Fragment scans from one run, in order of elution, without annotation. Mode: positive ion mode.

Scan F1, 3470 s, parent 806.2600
strong (>30%): 237.0792
medium (5-30%): 239.0759 238.0798 184.0732 311.0982
weak (<5%): 163.0605 313.0957 223.0635 312.0983

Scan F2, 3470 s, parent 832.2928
strong (>30%): 649.5145 184.0730 146.9817
medium (5-30%): 237.0788 627.5344 773.5049 341.3047 355.0699
weak (<5%): 489.2377 281.0515

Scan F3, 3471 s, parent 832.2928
strong (>30%): 773.5885
medium (5-30%): 755.2207 649.5826 772.6707 647.5281
weak (<5%): 774.6024 355.0996 814.6498 183.9913

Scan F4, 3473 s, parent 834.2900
strong (>30%): 775.5608
medium (5-30%): 774.5936 183.9841 757.2864 651.6222 649.6038
weak (<5%): 776.5947 747.5796 371.1168 791.5632

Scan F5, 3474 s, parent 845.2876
strong (>30%): 705.6896 787.6664
medium (5-30%): 828.7039 183.9640 786.5940 663.4750 802.6659 661.7395 801.6409 705.0487

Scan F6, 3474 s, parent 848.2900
strong (>30%): 184.0707 830.5457 799.2689 771.3127 789.5432 707.6648 706.6908
medium (5-30%): 503.3789 724.6736 788.5792

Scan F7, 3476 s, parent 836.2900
strong (>30%): 651.5236 183.9760 776.5608 777.6514
medium (5-30%): 775.8936 652.5425 759.2603
weak (<5%): 778.6584 653.6548 793.5597

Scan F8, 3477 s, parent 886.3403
strong (>30%): 826.6006 868.6841 827.6298
medium (5-30%): 825.6488 867.7599 798.6749 701.6482 184.0243 797.7555 809.1475

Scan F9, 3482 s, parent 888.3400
strong (>30%): 184.0143 870.8760 828.5911 703.7224 869.7767
medium (5-30%): 827.8301 829.6782 825.6420 353.0820 742.5508

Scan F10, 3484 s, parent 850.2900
strong (>30%): 791.6373 184.0121 801.0465 478.3410 773.2911
medium (5-30%): 790.6205 832.6226 709.7476 665.5624 831.7314

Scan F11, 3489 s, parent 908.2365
strong (>30%): 355.0694 285.0096 359.0283 299.0617
medium (5-30%): 341.0177 281.0511 223.0634 305.9805 149.0447 225.0422

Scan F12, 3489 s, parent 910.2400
strong (>30%): 355.0695 285.0095 357.0670 356.0704 359.0276 299.0615
medium (5-30%): 283.0183 281.0513 341.0162 149.0450

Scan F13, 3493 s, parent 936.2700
strong (>30%): 371.0752 917.7118 876.6965 340.9760 429.0807 918.7577 355.0887 445.2208 877.7109
medium (5-30%): 833.7361

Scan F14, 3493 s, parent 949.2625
strong (>30%): 932.8676 931.8376 869.8403
medium (5-30%): 548.1152 810.4907 874.4421 790.7881 809.2491 711.2963 706.5767

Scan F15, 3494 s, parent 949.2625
strong (>30%): 931.8958 930.8817 867.9264 913.1594 889.8268
medium (5-30%): 741.7853 664.5453 804.6508 807.8737 886.1375

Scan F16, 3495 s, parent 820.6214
strong (>30%): 679.6036 183.9740 776.5613 678.5968 760.5925
medium (5-30%): 777.5394 761.5721 820.6198
weak (<5%): 775.6415 802.6558

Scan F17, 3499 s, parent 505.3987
strong (>30%): 487.4698 460.2996
medium (5-30%): 459.5586 488.5184 417.3003 445.4351 447.4933 442.2694 281.1446 448.3055

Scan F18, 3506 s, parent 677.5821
strong (>30%): 365.2605 364.2681 660.5860 659.5652
medium (5-30%): 313.3107 314.2670 600.5786 380.2577 379.2535 572.5786

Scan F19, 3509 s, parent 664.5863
strong (>30%): 608.4441
medium (5-30%): 607.4224 552.3625
weak (<5%): 551.4006 629.5835 646.6839

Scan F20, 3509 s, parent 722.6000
strong (>30%): 184.0731
medium (5-30%): 185.0767 186.0774 124.9997
weak (<5%): 598.5530 146.9818

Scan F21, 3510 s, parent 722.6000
strong (>30%): 183.9970 598.5596 184.9987
medium (5-30%): 185.9791
weak (<5%): 581.5883 663.5334 677.6151 599.2152 704.7515

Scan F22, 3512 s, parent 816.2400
strong (>30%): 757.5010 184.0047 631.6012
medium (5-30%): 184.9735 773.5999 675.6342 797.6821 186.0322 798.6576 630.5497

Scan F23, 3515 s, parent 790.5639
strong (>30%): 605.6166 406.3283
medium (5-30%): 649.5603 747.5615 184.0181 385.2849 772.6243
weak (<5%): 731.5610 746.6384 185.0098

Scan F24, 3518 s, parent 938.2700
strong (>30%): 447.1672 371.1056 355.1242 920.9427 357.1216 372.1424 878.7588 283.0298 267.1437 282.0518

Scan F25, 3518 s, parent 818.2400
strong (>30%): 184.0731 677.5473
medium (5-30%): 164.0081 655.5651 120.9661 759.5290 146.9817 635.5358 185.0767 775.5232

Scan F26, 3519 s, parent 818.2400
strong (>30%): 759.5320 775.5442 677.5669
medium (5-30%): 758.5872 183.9648 633.6232 774.6503 695.6801
weak (<5%): 760.4023 800.6824

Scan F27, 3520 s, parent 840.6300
strong (>30%): 184.0251
medium (5-30%): 184.9882 655.5965 781.5742
weak (<5%): 185.9922 780.6193 782.6306 822.7266

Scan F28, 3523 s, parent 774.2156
strong (>30%): 237.0486
medium (5-30%): 371.0836 731.5311 184.0230 355.0547 311.0616 632.6817 650.6447 429.0800 207.0084

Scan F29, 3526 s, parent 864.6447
strong (>30%): 183.9810
medium (5-30%): 679.5908 782.6013 805.5869 846.5765
weak (<5%): 801.7133 815.2339 804.7340 490.4397 777.6050

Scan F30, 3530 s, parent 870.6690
strong (>30%): 685.6333 811.5803 852.7350
medium (5-30%): 812.6772 827.7010 810.6562 729.6857 785.7079 687.6301 183.9883

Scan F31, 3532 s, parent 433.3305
strong (>30%): 98.9842
medium (5-30%): 149.0232 210.9498 208.9529
weak (<5%): 238.9995 255.0056 433.3264 423.7917 424.2979

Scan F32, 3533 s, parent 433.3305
strong (>30%): 289.0562 275.0760 320.8656 141.0278 127.0121 322.8822 85.1161
medium (5-30%): 293.0789 307.1679 415.3422

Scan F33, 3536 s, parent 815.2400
strong (>30%): 183.9814
medium (5-30%): 184.9844 629.5660 186.0576 630.5453 796.6572 771.5557 673.5779 756.6687 797.6245

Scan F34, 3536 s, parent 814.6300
strong (>30%): 184.0032 629.5573 184.9819
medium (5-30%): 796.7408 185.9751 673.6913 771.5975 814.6227
weak (<5%): 755.6168 628.7404

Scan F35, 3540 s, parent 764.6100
strong (>30%): 183.9589
medium (5-30%): 184.9635 185.9796
weak (<5%): 721.6000 623.5576

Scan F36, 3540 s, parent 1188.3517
strong (>30%): 1142.8650 1170.0690 1051.9045 1026.6434 631.0818 834.8252 408.4565 873.3796 1074.1384 695.7147

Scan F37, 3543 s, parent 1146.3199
strong (>30%): 1111.1104 429.1242 355.0197
medium (5-30%): 503.2077 340.9922 281.0044 371.0646 1095.1086 445.1955 1109.6442

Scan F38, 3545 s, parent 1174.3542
strong (>30%): 355.1153 429.1566 1112.1279 356.1317 430.0977 341.0028
medium (5-30%): 371.1263 281.0793 503.2449 342.0538

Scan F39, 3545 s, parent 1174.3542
strong (>30%): 429.0698 355.0667 503.1404 1111.3456
medium (5-30%): 341.1219 281.0247 445.1315 371.1572 266.9870 325.0215

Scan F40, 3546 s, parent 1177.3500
strong (>30%): 429.2732 431.1763 355.1324 1114.1550 356.1383 430.2162 505.2068 281.0079 357.1414 282.0527

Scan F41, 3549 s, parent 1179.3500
strong (>30%): 357.0938 1116.3628 430.2792 433.1477 432.1000 1160.9623 355.2064 431.2138 798.4633 446.2843

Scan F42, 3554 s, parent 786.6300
strong (>30%): 184.0449
medium (5-30%): 727.5791 726.5933 768.7302 185.0393
weak (<5%): 602.6636 767.7871 725.5679

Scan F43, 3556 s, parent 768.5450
strong (>30%): 627.5585 709.5498
medium (5-30%): 725.5475
weak (<5%): 628.1922 184.0018 708.6066

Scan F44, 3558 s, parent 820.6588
strong (>30%): 679.6224 184.0269 761.5950 777.5742 762.6244 820.6672
medium (5-30%): 760.6222 802.5643 635.5613 771.1875

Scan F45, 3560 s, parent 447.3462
strong (>30%): 289.0583 141.0606 307.1490
medium (5-30%): 85.0636 99.0592
weak (<5%): 148.9867 431.1697

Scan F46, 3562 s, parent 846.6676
strong (>30%): 705.7065 661.6582 787.5613
medium (5-30%): 184.0124 786.4841 803.6979 828.6980 801.8446 564.2687 562.1973

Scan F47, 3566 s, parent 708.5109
strong (>30%): 495.2660 551.3281
medium (5-30%): 439.2032 607.3909 184.0733
weak (<5%): 185.0771

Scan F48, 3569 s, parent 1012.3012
strong (>30%): 956.6071
medium (5-30%): 963.2971 429.0315 503.1024 994.9078 994.0913 955.7350 900.5009 281.0496 355.0320

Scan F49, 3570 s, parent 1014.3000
strong (>30%): 965.2097 996.7952 429.1937 505.1293 810.8165 995.8260 431.1637
medium (5-30%): 978.9810 958.5399 503.1653

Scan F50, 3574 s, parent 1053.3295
strong (>30%): 1035.9103 812.4023 690.0819 1034.9161 1036.7133 697.9688 993.8906 714.3300 296.2661 810.1290

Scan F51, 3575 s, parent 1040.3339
strong (>30%): 964.3461 504.2068 429.1178 430.1608 355.1313 503.1398 978.3628 356.2159 281.1375
medium (5-30%): 341.0760

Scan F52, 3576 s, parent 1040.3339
strong (>30%): 429.1813 503.1101 355.1410 963.2588 281.0284 977.2754
medium (5-30%): 341.0283 445.1707 371.0736 519.2271

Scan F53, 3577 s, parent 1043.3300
strong (>30%): 966.2291 429.0432 505.1082 430.1730 356.0906 506.1745 431.1041 357.0566 282.0472 371.0650

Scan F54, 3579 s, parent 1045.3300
strong (>30%): 968.3137 431.1016 504.1138 505.2004 357.1116 283.1464 982.4003 432.1631 445.1389 506.2892

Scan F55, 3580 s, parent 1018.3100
strong (>30%): 1018.3303
medium (5-30%): 1017.4065

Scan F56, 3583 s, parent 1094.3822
strong (>30%): 1076.2150 994.2628 531.3483 703.8578 862.9558 667.2699 916.7274 702.7588 453.5410 784.6917

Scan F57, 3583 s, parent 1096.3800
strong (>30%): 1077.9077 1049.5393 697.0605 1079.9492 894.5348 771.2943 895.6141 1078.9698 1011.3807
medium (5-30%): 371.1765

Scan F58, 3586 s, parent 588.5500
strong (>30%): 570.5969 262.2131 553.5413 571.5036 314.2439
medium (5-30%): 315.2552 313.2267 558.5792 525.4313 543.6073

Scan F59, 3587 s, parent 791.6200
strong (>30%): 184.0733 185.0769
medium (5-30%): 186.0777 124.9999
weak (<5%): 187.0811

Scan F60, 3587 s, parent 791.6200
strong (>30%): 183.9839 184.9886
medium (5-30%): 185.9536 748.5272 650.5319 747.4159
weak (<5%): 732.5054 186.9059 649.5861

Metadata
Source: Mus musculus
Instrument: LTQ Orbitrap Velos
Study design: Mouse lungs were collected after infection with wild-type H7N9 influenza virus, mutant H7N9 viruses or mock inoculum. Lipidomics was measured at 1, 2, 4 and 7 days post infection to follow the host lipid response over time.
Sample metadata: material: lung; method: lipidomics LC-MS/MS positive mode, LTQ Orbitrap Velos; time: 2 days
Title: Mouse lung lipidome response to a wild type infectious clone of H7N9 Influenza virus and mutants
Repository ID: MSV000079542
